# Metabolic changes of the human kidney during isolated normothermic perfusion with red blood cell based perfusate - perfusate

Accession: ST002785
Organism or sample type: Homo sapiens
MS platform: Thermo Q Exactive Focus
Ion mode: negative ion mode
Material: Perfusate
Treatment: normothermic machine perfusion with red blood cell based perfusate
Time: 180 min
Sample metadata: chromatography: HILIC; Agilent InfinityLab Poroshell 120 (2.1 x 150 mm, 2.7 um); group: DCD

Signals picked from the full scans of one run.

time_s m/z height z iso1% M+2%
786 605.956 4.0e4 - - -
786 98.972 3.4e4 - - -
786 111.947 4.2e4 - - -
786 210.088 2.9e4 - - -
787 305.875 6.1e4 - - -
787 287.397 4.8e4 - - -
787 445.034 4.0e4 - - -
787 178.963 3.1e4 - - -
787 153.992 2.8e4 - - -
787 185.154 3.9e4 - - -
787 221.066 3.2e4 - - -
787 214.911 3.5e4 - - -
787 175.024 3.4e4 - - -
787 79.957 2.6e4 - - -
788 145.051 2.8e4 - - -
788 187.098 3.1e4 - - -
788 141.062 1.4e5 - - -
788 172.088 3.0e4 - - -
789 548.866 2.0e5 - - -
789 174.897 1.8e5 - - -
789 158.127 3.2e4 - - -
789 291.895 1.1e5 - - -
789 307.876 2.7e4 - - -
789 202.035 4.3e4 - - -
789 158.956 2.9e4 - - -
790 156.895 4.2e4 - - -
790 125.900 3.5e4 - - -
790 177.982 2.8e4 - - -
790 128.951 3.2e4 - - -
791 746.809 3.9e4 - - -
791 113.024 3.0e4 - - -
791 201.123 3.0e4 - - -
791 179.056 2.9e4 - - -
792 388.876 6.2e4 - - -
792 325.184 2.8e4 - - -
793 187.098 2.6e4 - - -
793 199.957 3.4e4 - - -
793 149.108 3.2e4 - - -
793 189.139 2.7e4 - - -
794 175.006 5.6e4 - - -
794 188.966 3.0e4 - - -
794 214.911 2.8e4 - - -
794 196.983 2.8e4 - - -
795 118.999 4.4e4 - - -
795 151.061 2.9e4 - - -
795 178.927 2.7e4 - - -
795 125.900 3.8e4 - - -
796 88.988 2.2e5 - - -
796 467.047 6.4e4 - - -
796 174.892 1.6e5 - - -
796 173.282 2.7e4 - - -
797 76.979 3.9e4 - - -
798 140.972 7.1e4 - - -
799 178.972 3.6e4 - - -
799 164.978 2.6e4 - - -
799 161.072 2.9e4 - - -
799 174.908 4.9e4 - - -
800 140.987 5.9e4 - - -
800 117.056 3.3e4 - - -
800 272.933 1.0e5 - - -
800 125.900 3.8e4 - - -
800 76.979 3.2e4 - - -
801 151.061 2.7e4 - - -
801 174.892 1.2e5 - - -
801 175.005 4.7e4 - - -
802 174.909 3.4e4 - - -
802 175.016 1.2e5 - - -
802 156.893 4.2e4 - - -
802 724.828 3.4e4 - - -
802 119.000 4.8e4 - - -
803 172.088 3.1e4 - - -
804 406.840 3.3e4 - - -
805 119.069 5.2e4 - - -
805 118.999 3.9e4 - - -
805 125.900 3.8e4 - - -
805 464.036 1.6e5 - - -
805 463.044 1.3e5 - - -
805 123.022 1.0e5 - - -
807 140.973 5.1e4 - - -
807 156.893 3.8e4 - - -
807 76.979 3.5e4 - - -
807 96.977 6.8e4 - - -
807 276.887 3.6e4 - - -
807 256.939 3.0e4 - - -
808 141.062 5.6e4 - - -
808 119.069 5.1e4 - - -
809 151.061 2.8e4 - - -
809 174.907 5.4e4 - - -
809 182.997 2.8e4 - - -
809 290.107 2.7e4 - - -
810 175.007 5.5e4 - - -
810 146.025 3.3e4 - - -
810 174.893 2.4e5 - - -
810 638.006 7.1e4 - - -
810 256.947 4.5e4 - - -
810 125.900 3.6e4 - - -
810 149.108 2.8e4 - - -
812 175.016 2.1e5 - - -
812 196.915 4.5e4 - - -
812 76.979 3.7e4 - - -
812 156.894 3.5e4 - - -
812 105.019 1.1e5 - - -
812 159.077 2.9e4 - - -
815 125.900 3.5e4 - - -
816 119.070 4.2e4 - - -
817 140.986 5.8e4 - - -
817 113.024 3.2e4 - - -
818 141.062 4.6e4 - - -
818 318.361 3.4e4 - - -
818 187.098 2.9e4 - - -
818 172.088 2.9e4 - - -
818 150.002 2.7e4 - - -
818 445.034 4.0e4 - - -
818 221.066 3.3e4 - - -
819 125.900 4.3e4 - - -
819 272.924 1.1e5 - - -
819 125.900 3.5e4 - - -
821 140.972 4.0e4 - - -
822 256.939 2.6e4 - - -
823 182.997 2.8e4 - - -
823 76.970 5.8e4 - - -
824 154.966 3.4e4 - - -
825 159.077 2.9e4 - - -
825 444.032 2.4e5 - - -
826 156.894 3.5e4 - - -
827 174.907 5.0e4 - - -
827 256.939 3.0e4 - - -
829 445.034 3.6e4 - - -
830 175.019 2.3e5 - - -
830 200.953 9.9e4 - - -
830 187.098 2.8e4 - - -
830 96.977 7.2e4 - - -
831 125.900 3.6e4 - - -
831 201.123 2.9e4 - - -
831 202.035 2.9e4 - - -
831 174.895 2.3e5 - - -
832 113.024 2.9e4 - - -
832 84.009 4.9e4 - - -
833 140.972 3.7e4 - - -
833 187.098 2.7e4 - - -
834 101.061 5.9e4 - - -
834 78.956 2.8e4 - - -
835 125.900 4.5e4 - - -
835 119.070 4.8e4 - - -
836 76.970 6.3e4 - - -
836 175.021 1.6e5 - - -
837 85.029 4.3e4 - - -
838 175.017 2.1e5 - - -
838 140.973 3.4e4 - - -
838 85.029 4.3e4 - - -
838 123.989 4.0e4 - - -
839 196.914 5.0e4 - - -
839 174.906 3.1e4 - - -
840 98.967 4.0e4 - - -
840 252.944 2.8e4 - - -
840 78.958 2.4e5 - - -
840 111.009 6.3e4 - - -
841 125.900 4.7e4 - - -
841 181.071 2.8e4 - - -
841 125.900 4.0e4 - - -
842 348.104 1.1e5 - - -
842 174.908 4.7e4 - - -
842 76.970 5.3e4 - - -
843 174.893 1.8e5 - - -
844 76.979 3.2e4 - - -
844 174.905 3.0e4 - - -
845 76.970 5.1e4 - - -
845 199.957 3.3e4 - - -
846 151.026 2.7e4 - - -
846 78.958 2.3e5 - - -
846 85.029 5.1e4 - - -
848 140.972 3.2e4 - - -
849 175.018 2.1e5 - - -
849 201.413 3.0e4 - - -
849 78.958 2.3e5 - - -
849 174.893 2.0e5 - - -
849 96.977 7.9e4 - - -
849 118.999 3.9e4 - - -
849 213.186 2.7e4 - - -
851 172.088 2.8e4 - - -
851 74.033 3.8e4 - - -
852 96.977 6.3e4 - - -
852 76.970 6.1e4 - - -
852 125.900 4.0e4 - - -
853 76.979 2.8e4 - - -
853 119.070 5.0e4 - - -
853 115.003 3.2e4 - - -
854 332.909 1.1e5 - - -
854 276.886 4.5e4 - - -
854 125.900 3.4e4 - - -
855 96.977 7.3e4 - - -
855 119.001 4.9e4 - - -
855 151.061 3.4e4 - - -
855 159.077 2.6e4 - - -
856 465.040 3.0e4 - - -
856 78.958 2.2e5 - - -
857 174.908 3.6e4 - - -
858 156.894 3.3e4 - - -
858 125.900 3.9e4 - - -
858 159.077 2.6e4 - - -
